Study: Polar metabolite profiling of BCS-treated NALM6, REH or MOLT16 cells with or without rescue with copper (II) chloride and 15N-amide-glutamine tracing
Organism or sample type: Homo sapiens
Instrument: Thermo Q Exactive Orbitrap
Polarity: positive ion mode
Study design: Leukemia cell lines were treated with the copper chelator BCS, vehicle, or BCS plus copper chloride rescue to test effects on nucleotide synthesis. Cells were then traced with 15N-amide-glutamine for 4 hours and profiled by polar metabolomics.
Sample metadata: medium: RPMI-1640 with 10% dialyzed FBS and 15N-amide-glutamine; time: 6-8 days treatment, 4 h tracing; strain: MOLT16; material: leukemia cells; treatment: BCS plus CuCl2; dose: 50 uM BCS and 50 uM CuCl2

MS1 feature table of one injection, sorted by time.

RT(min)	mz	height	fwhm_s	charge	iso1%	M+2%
8.05	178.098	1.1e5	12	-	-	-
8.07	351.042	6.2e5	10	-	-	-
8.07	113.090	2.5e5	87	-	-	-
8.07	417.113	1.5e5	12	-	-	-
8.07	370.073	1.3e5	12	-	-	-
8.07	335.107	9.5e4	16	-	-	-
8.09	99.092	8.7e5	46	-	-	-
8.09	194.140	8.2e5	63	-	-	-
8.09	140.118	6.9e5	96	-	-	-
8.09	172.072	5.8e5	63	-	-	-
8.09	206.140	3.5e5	54	-	-	-
8.09	127.098	3.3e5	38	-	-	-
8.09	124.094	3.1e5	21	-	-	-
8.09	115.050	2.9e5	66	-	-	-
8.09	85.079	1.9e5	12	-	-	-
8.09	162.090	1.6e5	19	-	-	-
8.09	247.129	1.5e5	23	-	-	-
8.09	193.128	1.1e5	35	-	-	-
8.12	172.067	7.4e5	12	-	-	-
8.12	149.027	4.7e5	10	-	-	-
8.12	203.056	2.5e5	6	-	-	-
8.12	124.077	1.7e5	21	-	-	-
8.12	172.133	1.6e5	56	-	-	-
8.12	284.077	1.0e5	16	-	-	-
8.14	167.129	9.2e5	94	-	-	-
8.14	180.125	6.6e5	56	-	-	-
8.14	230.065	3.9e5	19	-	-	-
8.14	348.091	3.8e5	26	-	-	-
8.14	196.156	3.2e5	63	-	-	-
8.14	307.039	2.1e5	9	-	-	-
8.14	135.081	1.6e5	6	-	-	-
8.14	163.133	1.5e5	130	-	-	-
8.14	224.114	1.4e5	28	-	-	-
8.14	274.091	1.3e5	29	-	-	-
8.14	132.077	9.3e4	13	-	-	-
8.17	295.112	2.1e5	23	-	-	-
8.19	354.082	6.8e5	21	-	-	-
8.19	123.055	6.0e5	26	-	-	-
8.19	256.045	6.0e5	28	-	-	-
8.19	721.503	2.8e5	16	-	-	-
8.19	810.129	2.5e5	21	-	-	-
8.19	243.047	2.3e5	10	-	-	-
8.19	109.040	2.2e5	15	-	-	-
8.19	384.091	1.9e5	13	-	-	-
8.19	271.092	1.5e5	19	-	-	-
8.19	309.226	1.3e5	19	-	-	-
8.19	186.053	1.1e5	7	-	-	-
8.22	139.050	8.8e5	18	-	-	-
8.22	214.071	5.0e5	18	-	-	-
8.22	138.038	4.7e5	15	-	-	-
8.22	359.038	4.7e5	21	-	-	-
8.22	204.064	3.8e5	12	-	-	-
8.22	149.035	3.2e5	15	-	-	-
8.22	102.128	1.8e5	22	-	-	-
8.22	192.040	1.7e5	10	-	-	-
8.22	199.145	1.1e5	26	-	-	-
8.22	280.115	1.1e5	7	-	-	-
8.24	233.151	1.8e5	93	-	-	-
8.24	280.102	1.6e5	18	-	-	-
8.24	193.145	1.5e5	29	-	-	-
8.24	82.065	1.2e5	38	-	-	-
8.24	279.118	1.1e5	10	-	-	-
8.27	169.145	6.1e5	94	-	-	-
8.27	84.044	5.5e5	59	-	-	-
8.27	171.124	4.4e5	88	-	-	-
8.27	180.087	3.2e5	15	-	-	-
8.27	216.050	2.5e5	22	-	-	-
8.27	262.103	1.8e5	12	-	-	-
8.27	160.108	1.5e5	53	-	-	-
8.27	163.112	1.5e5	32	-	-	-
8.29	247.057	5.4e5	10	-	-	-
8.29	500.106	3.4e5	10	-	-	-
8.29	99.068	3.3e5	9	-	-	-
8.29	192.058	1.8e5	16	-	-	-
8.29	169.061	1.7e5	29	-	-	-
8.31	331.043	5.2e5	13	-	-	-
8.31	190.071	5.1e5	15	-	-	-
8.31	160.061	4.8e5	13	-	-	-
8.31	300.993	2.6e5	12	-	-	-
8.31	199.072	2.5e5	13	-	-	-
8.31	303.081	2.2e5	15	-	-	-
8.31	276.089	1.4e5	21	-	-	-
8.31	186.076	1.4e5	41	-	-	-
8.31	254.069	1.3e5	7	-	-	-
8.31	290.099	1.3e5	9	-	-	-
8.31	120.045	1.2e5	9	-	-	-
8.31	264.107	1.2e5	9	-	-	-
8.31	290.240	1.1e5	18	-	-	-
8.31	227.183	1.1e5	12	-	-	-
8.34	326.088	6.4e5	12	-	-	-
8.34	235.092	5.3e5	21	-	-	-
8.34	298.093	5.3e5	12	-	-	-
8.34	303.048	4.8e5	10	-	-	-
8.34	472.110	4.5e5	9	-	-	-
8.34	179.129	3.9e5	85	-	-	-
8.34	315.079	3.1e5	19	-	-	-
8.34	135.080	3.0e5	15	-	-	-
8.34	143.045	2.9e5	10	-	-	-
8.34	407.020	2.5e5	13	-	-	-
8.34	305.001	2.5e5	10	-	-	-
8.34	234.061	2.3e5	22	-	-	-
8.34	316.063	2.3e5	62	-	-	-
8.34	304.113	2.0e5	44	-	-	-
8.34	200.056	1.6e5	22	-	-	-
8.34	177.088	1.5e5	6	-	-	-
8.34	329.004	1.4e5	13	-	-	-
8.34	399.087	1.3e5	21	-	-	-
8.34	193.047	1.3e5	13	-	-	-
8.34	330.047	1.3e5	9	-	-	-
8.34	158.165	1.2e5	12	-	-	-
8.36	208.082	3.6e5	28	-	-	-
8.36	333.092	2.2e5	26	-	-	-
8.36	214.091	2.2e5	94	-	-	-
8.36	332.096	1.9e5	13	-	-	-
8.36	528.101	1.4e5	13	-	-	-
8.36	325.091	1.2e5	7	-	-	-
8.36	444.379	1.0e5	6	-	-	-
8.39	277.128	2.8e5	22	-	-	-
8.39	234.097	2.5e5	117	-	-	-
8.39	261.071	2.3e5	24	-	-	-
8.41	135.081	2.4e5	22	-	-	-
8.41	463.119	2.2e5	13	-	-	-
8.41	216.087	2.1e5	28	-	-	-
8.41	140.035	2.0e5	35	-	-	-
8.41	359.071	2.0e5	12	-	-	-
8.41	163.133	1.2e5	12	-	-	-
8.41	205.120	1.1e5	10	-	-	-
8.44	433.330	1.8e5	165	-	-	-
8.44	137.108	1.2e5	12	-	-	-
8.44	139.106	1.2e5	34	-	-	-
8.44	163.050	1.1e5	10	-	-	-
8.46	142.134	1.8e5	51	-	-	-
8.46	130.134	1.5e5	13	-	-	-
8.46	178.035	1.5e5	37	-	-	-
8.46	222.135	1.4e5	40	-	-	-
8.46	115.123	9.0e4	13	-	-	-
8.49	104.071	8.7e5	6	-	-	-
8.49	89.071	8.1e5	60	-	-	-
8.49	209.077	5.4e5	15	-	-	-
8.49	150.076	5.0e5	22	-	-	-
8.49	210.061	4.4e5	28	-	-	-
8.49	84.056	4.3e5	102	-	-	-
8.49	195.062	2.4e5	26	-	-	-
8.49	223.092	2.3e5	25	-	-	-
8.49	208.156	1.8e5	60	-	-	-
8.49	353.086	1.7e5	24	-	-	-
8.49	218.140	1.3e5	29	-	-	-
8.51	124.051	4.1e5	12	-	-	-
8.51	219.135	3.4e5	96	-	-	-
8.51	120.056	2.3e5	63	-	-	-
8.51	118.050	1.5e5	12	-	-	-
8.51	308.077	1.5e5	10	-	-	-
8.51	102.074	1.0e5	12	-	-	-
8.54	121.064	4.2e5	59	-	-	-
8.54	202.071	4.1e5	19	-	-	-
8.54	76.039	4.0e5	10	-	-	-
8.54	95.060	3.8e5	50	-	-	-
8.54	146.048	3.5e5	21	-	-	-
8.54	288.070	3.0e5	16	-	-	-
8.54	336.072	1.6e5	22	-	-	-
8.54	198.135	1.4e5	50	-	-	-
8.54	190.050	1.3e5	10	-	-	-
8.56	231.097	9.4e5	15	-	-	-
8.56	114.103	7.2e5	35	-	-	-
8.56	201.087	7.2e5	12	-	-	-
8.56	166.071	5.8e5	31	-	-	-
8.56	319.076	5.5e5	13	-	-	-
8.56	214.032	4.8e5	26	-	-	-
8.56	188.056	4.6e5	12	-	-	-
8.56	469.039	3.9e5	7	-	-	-
8.56	464.083	3.7e5	6	-	-	-
8.56	318.080	3.4e5	19	-	-	-
8.56	264.071	3.2e5	25	-	-	-
8.56	291.051	2.9e5	12	-	-	-
8.56	277.102	2.6e5	26	-	-	-
8.56	153.066	2.0e5	35	-	-	-
8.56	337.030	2.0e5	9	-	-	-
8.56	176.056	1.9e5	25	-	-	-
8.56	158.129	1.9e5	40	-	-	-
8.56	231.061	1.9e5	10	-	-	-
8.56	319.046	1.8e5	10	-	-	-
8.56	401.067	1.8e5	9	-	-	-
8.56	158.045	1.5e5	31	-	-	-
8.56	197.140	1.5e5	13	-	-	-
8.56	291.081	1.4e5	29	-	-	-
8.56	222.061	1.2e5	7	-	-	-
8.56	282.081	1.0e5	21	-	-	-
8.58	194.066	9.5e5	15	-	-	-
8.58	191.067	7.1e5	37	-	-	-
8.58	158.154	6.2e5	25	-	-	-
8.58	206.066	4.9e5	10	-	-	-
8.58	146.045	3.2e5	29	-	-	-
8.58	172.061	3.1e5	38	-	-	-
8.58	204.050	3.0e5	24	-	-	-
8.58	227.066	1.8e5	43	-	-	-
8.58	369.022	1.7e5	9	-	-	-
8.58	102.128	1.6e5	43	-	-	-
8.58	215.103	1.5e5	15	-	-	-
8.58	261.059	1.1e5	19	-	-	-
8.61	709.069	8.4e5	9	-	-	-
